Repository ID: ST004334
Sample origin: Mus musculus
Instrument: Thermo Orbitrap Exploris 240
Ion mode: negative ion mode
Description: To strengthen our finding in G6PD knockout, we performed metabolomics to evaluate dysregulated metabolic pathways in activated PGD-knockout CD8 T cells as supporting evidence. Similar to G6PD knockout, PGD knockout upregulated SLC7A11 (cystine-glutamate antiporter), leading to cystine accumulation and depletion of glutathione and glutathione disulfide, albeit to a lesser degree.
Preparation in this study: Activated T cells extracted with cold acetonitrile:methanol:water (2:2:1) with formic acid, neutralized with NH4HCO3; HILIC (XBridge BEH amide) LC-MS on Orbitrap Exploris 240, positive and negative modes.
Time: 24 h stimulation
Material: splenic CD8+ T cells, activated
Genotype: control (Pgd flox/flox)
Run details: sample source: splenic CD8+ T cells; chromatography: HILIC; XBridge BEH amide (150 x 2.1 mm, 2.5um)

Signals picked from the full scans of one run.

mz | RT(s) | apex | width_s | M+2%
250.977 | 419 | 7.8e5 | 30 | -
70.946 | 420 | 1.1e7 | 3 | -
142.973 | 420 | 7.7e6 | 6 | -
125.947 | 420 | 2.1e6 | 11 | -
108.920 | 420 | 1.2e6 | 8 | -
87.973 | 421 | 4.9e6 | 8 | -
74.940 | 421 | 1.2e6 | 3 | -
89.024 | 422 | 1.1e6 | 21 | -
89.970 | 423 | 2.7e6 | 7 | -
96.970 | 424 | 1.3e6 | 34 | -
74.940 | 424 | 1.1e6 | 6 | -
70.946 | 426 | 6.2e6 | 6 | -
89.024 | 427 | 1.3e6 | 12 | -
96.970 | 428 | 1.2e6 | 9 | -
169.834 | 428 | 8.4e5 | 6 | -
96.970 | 430 | 1.1e6 | 6 | -
169.834 | 432 | 2.8e6 | 5 | -
167.837 | 432 | 1.9e6 | 7 | -
171.832 | 432 | 1.6e6 | 5 | -
213.017 | 432 | 1.5e6 | 16 | 35
243.028 | 432 | 1.3e6 | 19 | -
170.833 | 432 | 1.3e6 | 16 | -
172.831 | 432 | 1.1e6 | 16 | -
168.837 | 432 | 7.8e5 | 16 | 28
89.025 | 439 | 1.5e6 | 7 | -
89.024 | 441 | 1.9e6 | 7 | -
141.017 | 444 | 9.7e5 | 21 | 1
89.024 | 445 | 8.7e6 | 6 | -
89.024 | 447 | 1.1e7 | 10 | -
89.024 | 450 | 1.6e7 | 6 | -
89.024 | 455 | 3.1e7 | 7 | -
89.024 | 458 | 3.6e7 | 6 | -
89.024 | 459 | 4.0e7 | 6 | -
157.037 | 459 | 2.8e6 | 13 | 1
89.024 | 462 | 4.9e7 | 6 | -
186.046 | 463 | 2.2e6 | 10 | -
90.028 | 469 | 2.6e6 | 14 | -
89.024 | 472 | 8.4e7 | 10 | -
89.024 | 475 | 9.7e7 | 6 | -
187.042 | 477 | 1.7e7 | 10 | -
90.028 | 477 | 3.8e6 | 7 | -
89.024 | 479 | 1.1e8 | 6 | -
89.024 | 481 | 1.4e8 | 7 | -
90.028 | 484 | 5.5e6 | 14 | 1
219.068 | 485 | 1.5e6 | 16 | 2
89.024 | 487 | 1.6e8 | 4 | 1
186.046 | 488 | 7.1e6 | 20 | 29
221.012 | 488 | 1.7e6 | 19 | -
89.024 | 489 | 1.6e8 | 4 | 1
187.042 | 489 | 2.9e7 | 13 | 5
201.038 | 489 | 8.0e5 | 22 | -
218.103 | 490 | 8.4e5 | 4 | -
333.092 | 491 | 1.5e6 | 16 | -
89.024 | 492 | 1.7e8 | 3 | 2
187.042 | 492 | 2.9e7 | 6 | -
186.046 | 492 | 7.0e6 | 6 | 1
289.102 | 492 | 3.3e6 | 17 | 1
189.040 | 492 | 1.1e6 | 5 | -
112.986 | 492 | 7.7e5 | 36 | -
307.112 | 493 | 1.5e7 | 15 | 4
351.100 | 494 | 8.9e5 | 18 | 5
89.024 | 497 | 1.3e8 | 6 | -
89.024 | 498 | 9.0e7 | 4 | -
437.213 | 498 | 1.8e6 | 7 | 3
218.103 | 499 | 1.6e7 | 12 | 1
203.083 | 503 | 2.5e6 | 13 | -
151.026 | 504 | 2.2e6 | 8 | -
164.072 | 505 | 5.0e6 | 21 | -
147.045 | 505 | 8.0e5 | 9 | -
89.024 | 509 | 2.6e7 | 11 | -
141.017 | 510 | 9.6e5 | 9 | -
141.017 | 518 | 1.2e6 | 8 | -
89.024 | 521 | 1.2e7 | 7 | -
89.024 | 524 | 1.6e7 | 18 | -
130.087 | 525 | 6.8e6 | 7 | -
128.035 | 529 | 2.4e7 | 3 | -
130.087 | 531 | 1.1e7 | 12 | -
129.039 | 532 | 3.7e6 | 5 | -
128.035 | 534 | 7.5e7 | 9 | 1
279.060 | 534 | 3.1e6 | 13 | 1
257.078 | 534 | 2.6e6 | 9 | 1
89.024 | 535 | 9.9e6 | 4 | -
129.039 | 535 | 4.1e6 | 9 | 1
128.035 | 539 | 4.3e7 | 8 | -
89.024 | 539 | 9.4e6 | 6 | -
89.024 | 545 | 8.4e6 | 4 | -
141.017 | 545 | 1.1e6 | 14 | -
89.024 | 546 | 8.7e6 | 7 | -
89.024 | 549 | 8.2e6 | 12 | -
141.017 | 549 | 1.1e6 | 4 | -
170.833 | 552 | 1.0e6 | 4 | -
141.017 | 553 | 1.1e6 | 4 | -
130.087 | 554 | 1.0e7 | 18 | -
128.035 | 558 | 2.2e7 | 19 | -
89.024 | 558 | 7.2e6 | 11 | -
130.087 | 561 | 1.2e7 | 9 | -
131.091 | 561 | 7.9e5 | 20 | -
89.024 | 569 | 5.8e6 | 7 | -
89.024 | 571 | 5.7e6 | 12 | -
148.044 | 576 | 1.1e6 | 19 | 4
128.035 | 582 | 1.4e7 | 16 | -
129.039 | 586 | 1.3e6 | 3 | -
129.039 | 590 | 2.6e6 | 4 | -
128.035 | 595 | 5.8e7 | 7 | -
141.017 | 598 | 1.8e6 | 10 | -
180.067 | 601 | 1.5e6 | 6 | -
129.039 | 602 | 4.8e6 | 12 | 1
257.078 | 602 | 2.3e6 | 16 | -
308.099 | 603 | 1.8e7 | 23 | -
279.060 | 603 | 3.1e6 | 24 | 1
89.024 | 604 | 6.7e6 | 30 | -
128.035 | 606 | 8.4e7 | 20 | 1
129.039 | 606 | 4.6e6 | 8 | -
179.056 | 609 | 2.9e6 | 18 | -
89.024 | 611 | 6.6e6 | 4 | -
141.017 | 611 | 1.9e6 | 13 | -
215.033 | 611 | 1.6e6 | 7 | -
128.035 | 613 | 3.6e7 | 6 | -
180.067 | 614 | 2.5e6 | 32 | 1
124.008 | 614 | 1.6e6 | 4 | -
132.030 | 614 | 1.2e6 | 8 | -
367.104 | 616 | 2.1e6 | 23 | 3
146.046 | 618 | 1.0e6 | 6 | -
89.024 | 619 | 4.3e6 | 6 | -
132.030 | 619 | 1.9e6 | 4 | -
141.017 | 623 | 1.9e6 | 16 | -
116.072 | 625 | 1.0e6 | 6 | -
132.030 | 627 | 6.1e6 | 8 | 1
287.052 | 629 | 3.8e6 | 7 | 4
111.020 | 629 | 8.0e5 | 5 | -
124.007 | 630 | 3.1e7 | 5 | 5
135.030 | 630 | 6.1e6 | 3 | 1
173.057 | 630 | 1.4e6 | 6 | -
351.068 | 631 | 2.8e6 | 6 | 8
116.072 | 631 | 2.1e6 | 6 | -
305.045 | 631 | 7.9e5 | 6 | 4
124.007 | 632 | 3.4e7 | 5 | 4
249.022 | 632 | 6.4e6 | 6 | 9
89.024 | 632 | 4.0e6 | 3 | -
499.051 | 632 | 9.8e5 | 6 | 15
135.030 | 633 | 6.4e6 | 5 | 1
89.024 | 633 | 4.0e6 | 7 | -
271.004 | 633 | 1.1e6 | 21 | 8
116.072 | 634 | 4.0e6 | 5 | -
89.024 | 635 | 3.8e6 | 4 | -
116.072 | 635 | 3.5e6 | 8 | -
89.024 | 637 | 3.6e6 | 10 | -
116.072 | 639 | 3.9e6 | 9 | -
141.017 | 642 | 8.0e5 | 11 | -
141.017 | 651 | 8.2e5 | 5 | -
89.024 | 655 | 3.0e6 | 13 | -
181.072 | 655 | 8.2e5 | 4 | -
143.035 | 658 | 9.0e5 | 5 | -
101.025 | 659 | 2.7e6 | 6 | -
71.014 | 660 | 1.9e6 | 4 | -
113.025 | 662 | 3.1e6 | 9 | -
181.071 | 663 | 7.6e6 | 6 | -
101.024 | 663 | 5.1e6 | 5 | -
71.014 | 663 | 2.8e6 | 4 | -
119.035 | 663 | 2.4e6 | 5 | -
143.035 | 663 | 2.1e6 | 5 | -
369.119 | 663 | 2.0e6 | 11 | 29
89.024 | 664 | 9.4e6 | 4 | -
215.033 | 664 | 5.9e6 | 10 | -
161.046 | 664 | 3.0e6 | 6 | -
217.030 | 664 | 1.9e6 | 9 | -
115.031 | 664 | 7.8e5 | 6 | -
89.024 | 665 | 1.1e7 | 5 | -
217.048 | 666 | 1.9e6 | 10 | -
89.024 | 669 | 1.5e7 | 6 | -
71.014 | 669 | 5.4e6 | 8 | -
113.025 | 669 | 4.7e6 | 8 | -
145.042 | 669 | 8.2e5 | 10 | -
215.033 | 670 | 1.8e7 | 6 | -
179.056 | 671 | 4.9e7 | 8 | 28
101.024 | 671 | 1.4e7 | 13 | -
119.035 | 671 | 7.7e6 | 9 | -
71.014 | 671 | 6.3e6 | 6 | -
161.046 | 671 | 6.0e6 | 7 | -
143.035 | 671 | 4.2e6 | 8 | -
141.017 | 671 | 1.8e6 | 7 | -
89.024 | 672 | 2.0e7 | 4 | -
245.043 | 672 | 1.0e6 | 9 | 2
71.014 | 673 | 1.2e7 | 10 | 9
87.009 | 673 | 1.4e6 | 10 | -
89.024 | 674 | 2.3e7 | 5 | -
113.025 | 674 | 7.6e6 | 4 | 1
215.033 | 676 | 2.0e7 | 8 | 32
219.037 | 676 | 1.9e6 | 11 | -
103.031 | 676 | 9.3e5 | 10 | -
181.071 | 677 | 1.1e7 | 17 | 1
89.024 | 678 | 2.7e7 | 5 | 10
161.046 | 678 | 9.6e6 | 8 | -
143.035 | 678 | 6.8e6 | 8 | 29
179.056 | 680 | 7.8e7 | 20 | 28
361.125 | 680 | 5.9e6 | 23 | -
163.052 | 680 | 2.6e6 | 14 | 2
225.062 | 680 | 1.1e6 | 15 | 26
89.024 | 681 | 2.7e7 | 4 | 10
101.024 | 681 | 1.7e7 | 15 | 7
